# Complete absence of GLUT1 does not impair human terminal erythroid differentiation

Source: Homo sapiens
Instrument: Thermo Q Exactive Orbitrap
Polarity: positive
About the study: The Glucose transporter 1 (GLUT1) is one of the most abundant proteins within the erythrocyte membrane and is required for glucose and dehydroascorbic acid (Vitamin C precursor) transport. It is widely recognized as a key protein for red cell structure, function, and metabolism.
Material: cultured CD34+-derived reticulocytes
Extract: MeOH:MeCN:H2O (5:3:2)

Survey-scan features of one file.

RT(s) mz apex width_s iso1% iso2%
224 420.8842 2.9e4 2 - -
224 112.1124 2.8e4 72 - -
224 141.0657 2.7e4 8 - -
224 148.9352 2.6e4 2 - -
224 848.5369 2.4e4 3 55 -
224 242.8472 2.3e4 2 - -
224 243.9413 2.3e4 2 - -
224 135.0028 2.2e4 7 - -
224 180.1018 2.2e4 63 - -
224 208.8907 2.2e4 3 - -
224 141.1384 2.2e4 2 - -
224 182.1902 2.2e4 2 - -
224 136.1120 2.0e4 2 - -
224 194.1538 1.9e4 36 - -
224 155.1541 1.9e4 2 - -
224 104.1074 1.8e4 5 - -
224 143.1542 1.7e4 2 - -
224 148.0966 1.6e4 3 - -
224 225.1345 1.6e4 4 - -
224 276.1187 1.6e4 5 - -
224 318.1668 1.5e4 5 - -
224 185.8889 1.4e4 2 - -
224 354.8937 1.3e4 2 - -
224 415.1742 1.3e4 2 - -
224 176.0918 1.3e4 36 - -
224 116.0821 1.2e4 12 - -
224 410.8555 1.2e4 2 - -
224 315.1671 1.2e4 19 - -
224 270.9773 1.1e4 2 - -
224 150.1124 1.0e4 3 - -
224 140.9034 9.9e3 26 - -
224 255.0584 9.4e3 32 - -
224 269.1480 8.7e3 2 - -
224 176.1432 8.5e3 51 - -
224 146.1175 6.0e3 14 - -
224 241.2032 2.5e5 1 - -
224 128.1434 2.3e5 2 - -
224 189.1132 1.6e5 2 - -
224 312.1925 1.5e5 2 - -
224 353.2191 1.4e5 2 18 -
224 131.9617 1.1e5 3 - -
224 206.1398 9.8e4 3 - -
224 218.9195 9.3e4 3 - -
224 162.9068 8.1e4 3 - -
224 242.9251 7.0e4 2 - -
224 166.0974 6.2e4 13 - -
224 148.0868 6.1e4 3 - -
224 288.1926 6.1e4 2 - -
224 207.1238 5.2e4 4 - -
224 430.9131 5.0e4 2 - -
224 178.1224 4.7e4 2 - -
224 201.2323 4.6e4 2 - -
224 116.1072 4.6e4 3 - -
224 125.0711 4.3e4 37 - -
224 352.8969 4.2e4 2 - -
224 213.1416 3.8e4 79 - -
224 232.8963 3.3e4 2 - -
224 96.9223 3.1e4 3 - -
224 167.1542 3.0e4 2 - -
224 106.9509 2.9e4 2 - -
224 295.1661 2.8e4 2 - -
224 254.1396 2.6e4 2 - -
224 86.0971 2.6e4 5 - -
224 139.1229 2.4e4 3 - -
224 174.9379 2.2e4 1 - -
224 872.5362 2.2e4 5 - -
224 129.1023 2.1e4 2 - -
224 320.8633 2.1e4 2 - -
224 226.2163 2.1e4 2 - -
224 125.0823 2.0e4 34 - -
224 141.1022 1.8e4 34 - -
224 172.0941 1.8e4 2 - -
224 794.5058 1.2e4 27 - -
224 342.8681 9.8e3 2 - -
224 163.9069 9.7e3 5 - -
224 127.1231 9.1e3 3 - -
225 117.1389 2.1e5 2 - -
225 115.5739 1.7e5 3 - -
225 249.9149 7.4e4 2 - -
225 271.1660 5.3e4 2 - -
225 488.3104 3.1e4 7 32 -
225 768.5864 1.6e4 5 - -
225 780.5504 1.8e5 8 45 -
225 725.5558 1.2e5 4 39 -
225 72.0816 5.7e4 3 - -
225 224.1278 3.8e4 2 - -
225 835.6645 3.4e4 7 - -
225 840.5713 3.1e4 2 - -
225 697.5242 2.9e4 3 - -
225 784.5827 2.0e5 4 39 -
225 466.3287 1.4e5 5 - -
226 334.9110 2.7e5 2 - -
226 173.0672 2.4e5 2 - -
226 169.0457 1.3e5 3 - -
226 814.6869 9.3e4 2 - -
226 302.8972 6.2e4 3 - -
226 332.9168 2.3e5 2 - -
226 74.0330 2.1e5 3 - -
226 202.9959 2.0e5 4 - -
226 779.6090 1.9e5 3 - -
226 103.0508 1.6e5 3 - -
226 127.9754 8.5e4 8 - -
226 419.7476 8.2e4 3 - -
226 255.9386 8.0e4 2 - -
226 114.5586 7.4e4 2 - -
226 112.5167 2.8e5 5 - -
226 228.0072 2.6e5 3 - -
226 133.5300 2.3e5 3 - -
226 478.3285 2.3e5 3 31 -
226 166.9882 2.2e5 2 - -
226 182.0221 1.7e5 3 - -
226 133.0331 1.5e5 3 - -
226 164.9923 1.5e5 3 - -
226 102.9548 1.5e5 5 - -
226 144.9567 1.5e5 3 - -
226 418.7474 1.4e5 7 46 -
226 82.0145 1.4e5 5 - -
226 83.5177 1.3e5 5 - -
226 324.8826 1.3e5 3 - -
226 190.9781 1.3e5 5 - -
226 119.0257 1.2e5 7 - -
226 386.7481 1.2e5 3 - -
226 166.9986 1.2e5 3 - -
226 104.0307 1.1e5 2 - -
226 407.7480 1.1e5 3 83 -
226 180.0065 1.1e5 3 - -
226 171.9837 1.0e5 5 - -
226 187.9807 9.8e4 4 - -
226 354.9315 9.5e4 5 - -
226 198.0170 8.2e4 4 - -
226 142.9804 7.5e4 4 - -
226 295.8811 6.9e4 2 - -
227 127.9678 2.8e5 4 - -
227 184.0732 2.7e5 4 - -
227 211.0103 2.7e5 3 - -
227 162.9935 2.7e5 3 - -
227 208.0151 2.5e5 3 - -
227 84.9952 2.5e5 4 - -
227 101.0121 2.4e5 4 - -
227 84.9604 2.4e5 5 - -
227 119.9572 2.0e5 20 - -
227 157.9884 2.0e5 7 - -
227 343.7870 1.9e5 3 - -
227 121.9672 1.9e5 3 - -
227 813.6826 1.7e5 3 - -
227 271.9161 1.6e5 5 - -
227 101.0105 1.5e5 3 - -
227 70.4962 1.5e5 2 - -
227 147.9519 1.4e5 5 - -
227 71.9910 1.4e5 5 - -
227 435.3059 1.4e5 3 - -
227 675.5425 1.3e5 5 - -
227 74.0342 1.2e5 5 - -
227 337.1668 1.1e5 2 - -
227 114.9803 1.1e5 3 - -
227 168.9866 1.1e5 2 - -
227 315.9289 1.0e5 2 - -
227 184.0015 1.0e5 5 - -
227 183.9618 1.0e5 7 - -
227 204.0201 9.1e4 2 - -
227 172.9906 8.0e4 10 - -
227 123.9659 7.4e4 2 - -
227 204.9915 7.3e4 3 - -
227 326.8789 7.1e4 2 - -
227 121.9569 7.0e4 7 - -
227 361.1668 7.0e4 2 - -
227 213.0100 6.7e4 3 - -
227 118.9675 2.6e5 6 - -
227 116.9622 2.6e5 17 - -
227 217.9793 2.3e5 5 - -
227 161.9695 1.7e5 6 - -
227 151.9797 1.6e5 19 - -
227 137.9228 1.6e5 7 - -
227 99.9697 1.6e5 4 - -
227 93.0057 1.0e5 4 - -
227 74.9383 1.0e5 19 - -
227 131.0222 9.0e4 6 - -
227 97.9918 8.9e4 6 - -
227 412.7399 5.8e4 2 - -
227 382.2713 2.2e5 5 - -
227 82.0230 2.2e5 6 - -
227 160.9835 1.9e5 7 - -
227 150.9880 1.8e5 17 - -
227 166.9542 1.7e5 5 - -
227 401.7611 1.4e5 4 63 -
227 92.0039 1.1e5 7 - -
227 267.6466 1.1e5 2 - -
227 230.8899 1.0e5 5 - -
227 308.0906 1.0e5 4 - -
227 83.5365 9.5e4 7 - -
227 96.0114 9.4e4 4 - -
227 114.5186 9.2e4 5 - -
227 221.9937 8.0e4 8 - -
227 129.5245 7.8e4 4 - -
227 524.3701 7.6e4 3 - -
227 219.9757 7.3e4 4 - -
227 714.8927 6.5e4 4 - -
228 135.9274 2.5e5 4 - -
228 317.6595 2.2e5 2 - -
228 406.7477 2.2e5 5 61 -
228 275.6329 1.6e5 4 - -
228 114.9565 1.4e5 13 - -
228 102.5090 1.3e5 7 - -
228 178.0061 1.2e5 9 - -
228 138.9572 1.2e5 4 - -
228 276.6329 1.1e5 1 - -
228 193.0062 7.6e4 6 - -
228 97.9540 7.3e4 6 - -
228 196.9934 6.7e4 4 - -
228 714.6405 1.2e5 7 - -
228 130.9605 1.1e5 5 - -
228 147.9934 1.0e5 16 - -
228 191.0143 7.4e4 2 - -
228 135.9255 2.6e5 6 - -
228 779.5173 1.2e5 5 - -
228 181.9776 1.2e5 9 - -
228 175.9539 9.8e4 9 - -
228 779.4254 9.0e4 5 - -
228 385.7477 8.5e4 2 - -
229 322.8844 1.3e5 5 - -
229 434.3050 1.1e5 3 - -
229 171.9593 1.0e5 8 - -
229 224.9878 1.0e5 12 - -
229 130.5333 2.1e5 13 - -
229 203.0216 1.3e5 7 - -
229 131.0234 7.3e4 4 - -
229 190.9666 2.7e5 9 - -
230 179.9853 2.8e5 13 - -
230 138.9589 2.8e5 12 - -
230 400.2651 2.0e5 6 - -
230 120.9689 1.3e5 5 - -
230 289.6407 1.1e5 3 - -
230 97.9329 8.5e4 12 - -
230 102.1282 7.6e4 3 - -
230 152.4890 6.2e4 2 - -
230 522.3550 2.3e5 4 29 -
230 288.6405 2.3e5 4 39 -
230 256.9154 1.2e5 7 - -
230 243.0021 6.6e4 3 - -
230 88.0102 6.0e4 2 - -
230 160.9490 2.3e5 4 - -
230 142.9495 7.1e4 8 - -
231 158.9486 2.6e5 7 - -
231 80.0502 8.5e4 24 - -
231 162.9444 8.4e4 4 - -
231 151.9405 4.7e4 3 - -
231 245.8794 1.4e5 3 - -
231 714.5581 1.4e5 5 - -
231 227.9824 8.2e4 4 - -
231 225.9113 7.8e4 4 - -
232 240.8871 6.4e4 1 - -
232 69.0456 5.9e4 3 - -
232 93.0057 5.4e4 2 - -
232 274.8572 1.8e5 6 - -
232 139.4693 7.2e4 2 - -
232 200.8573 1.0e5 8 - -
233 90.9039 1.1e5 8 - -
233 175.4917 5.3e4 2 - -
233 779.6076 2.1e5 1 - -
233 270.8861 1.7e5 8 - -
233 249.9129 1.4e5 8 - -
233 714.4743 1.3e5 3 - -
233 130.9330 9.0e4 8 - -
233 315.8838 8.2e4 5 - -
233 145.9296 6.5e4 4 - -
233 254.9150 2.3e5 6 - -
233 116.9677 1.1e5 9 - -
233 314.8492 8.8e4 6 - -
234 143.0394 2.2e5 17 - -
234 126.9555 1.6e5 13 - -
234 213.8886 1.5e5 6 - -
234 173.9562 1.5e5 7 - -
234 310.8554 1.4e5 9 - -
234 300.8968 1.1e5 12 - -
234 267.8310 1.0e5 8 - -
234 144.0654 8.6e4 10 - -
234 109.9620 8.5e4 7 - -
234 281.8562 8.3e4 8 - -
234 281.3730 8.1e4 6 - -
234 159.9826 6.7e4 6 - -
234 354.9313 6.6e4 1 - -
234 445.1195 6.1e4 6 - -
234 197.9799 5.5e4 3 - -
234 293.8543 4.8e4 3 - -
234 420.7871 1.9e5 5 - -
234 153.9590 1.7e5 10 - -
234 714.7251 1.6e5 6 - -
234 166.9829 1.3e5 14 - -
234 157.0058 7.1e4 8 - -
234 74.0972 6.3e4 10 - -
234 67.9358 6.1e4 14 - -
234 151.9373 2.0e5 20 - -
234 301.8865 1.4e5 5 - -
234 857.3693 1.2e5 3 - -
234 387.8136 8.4e4 6 - -
234 303.8832 2.7e5 8 - -
234 714.6419 1.8e5 2 - -
234 81.9996 1.6e5 9 - -
234 98.0165 1.4e5 14 - -
234 714.8081 1.3e5 7 - -
234 78.4986 9.4e4 16 - -
234 271.8940 8.7e4 10 - -
234 192.9639 8.3e4 8 - -
234 151.9862 7.5e4 3 - -
234 269.8281 7.3e4 5 - -
234 257.8985 6.2e4 3 - -
234 100.0761 5.9e4 5 - -
235 167.9818 7.9e4 10 - -
235 356.7662 6.7e4 9 - -
235 234.9562 2.5e5 17 - -
235 215.9794 2.4e5 7 - -
235 308.8573 2.4e5 10 - -
235 316.8909 2.3e5 6 - -
235 153.9823 2.0e5 10 - -
235 166.4864 1.9e5 7 - -
235 285.3992 1.9e5 6 - -
235 135.9921 1.7e5 7 - -
235 180.0215 1.6e5 8 - -
235 319.8884 1.5e5 6 - -
235 273.8911 1.4e5 5 - -
235 264.8859 1.2e5 3 - -
235 313.9283 1.1e5 9 - -
235 172.8625 1.1e5 6 - -
235 321.8851 1.0e5 3 - -
235 337.8508 1.0e5 4 - -
235 238.8304 9.0e4 5 - -
235 227.9824 6.1e4 4 - -
235 217.8600 6.1e4 2 - -
235 404.8157 5.8e4 3 - -
235 236.8332 1.9e5 5 - -
235 132.9330 1.3e5 10 - -
235 129.9520 7.6e4 9 - -
236 175.9563 9.8e4 6 - -
236 332.9106 7.7e4 5 - -
236 87.5062 7.0e4 4 - -
236 68.4905 1.6e5 7 - -
236 110.9643 8.8e4 10 - -
236 392.7918 8.4e4 5 - -
236 102.0134 7.7e4 3 - -
236 109.9894 7.5e4 7 - -
236 81.9956 6.9e4 3 - -
236 857.5661 5.6e4 2 - -
236 204.9408 2.0e5 8 - -
236 101.0108 8.7e4 8 - -
236 117.9352 4.8e4 5 - -
237 89.0034 2.1e5 7 - -
237 162.4716 1.8e5 5 - -
237 173.9564 1.5e5 6 - -
237 291.8841 1.5e5 11 - -
237 183.9819 1.4e5 9 - -
237 366.7974 8.6e4 7 - -
237 255.9385 6.6e4 10 - -
237 88.0105 5.9e4 4 - -
237 144.9623 4.9e4 3 - -
237 115.9796 2.5e5 12 - -
237 127.9610 2.2e5 7 - -
237 157.9737 2.0e5 12 - -
237 147.9703 1.8e5 6 - -
237 112.9720 1.8e5 9 - -
237 275.8645 1.8e5 10 - -
237 132.9302 1.5e5 10 - -
237 316.7965 1.4e5 5 - -
237 81.9382 1.4e5 10 - -
237 262.8772 1.3e5 6 - -
237 248.8622 1.1e5 10 - -
237 261.8943 1.1e5 12 - -
237 109.9696 9.8e4 14 - -
237 245.8652 9.5e4 7 - -
237 108.5249 9.1e4 10 - -
237 263.9083 8.7e4 6 - -
237 245.8547 8.6e4 11 - -
237 495.7196 7.7e4 6 - -
237 70.9587 5.6e4 2 - -
237 218.8673 1.6e5 4 - -
237 113.5187 9.7e4 9 - -
237 290.8866 8.9e4 6 - -
237 226.8965 7.9e4 6 - -
237 538.7233 7.4e4 2 - -
237 201.8648 7.2e4 6 - -
237 466.7224 5.9e4 4 - -
238 464.7218 2.3e5 6 - -
238 354.7682 2.1e5 8 - -
238 247.9429 1.7e5 10 - -
238 69.4929 1.3e5 7 - -
238 110.9409 1.2e5 14 - -
238 306.8937 1.2e5 7 - -
238 331.9144 1.1e5 11 - -
238 119.0255 9.8e4 8 - -
238 433.8186 8.0e4 4 - -
238 372.7347 7.9e4 9 - -
238 454.6932 7.0e4 5 - -
238 71.9302 6.4e4 5 - -
238 295.8702 2.1e5 10 - -
238 247.8632 1.7e5 6 - -
238 152.9624 1.3e5 10 - -
238 363.7893 1.2e5 10 - -
238 395.7953 1.1e5 7 - -
238 217.8599 1.0e5 3 - -
238 108.5232 1.0e5 14 - -
238 197.9328 7.8e4 5 - -
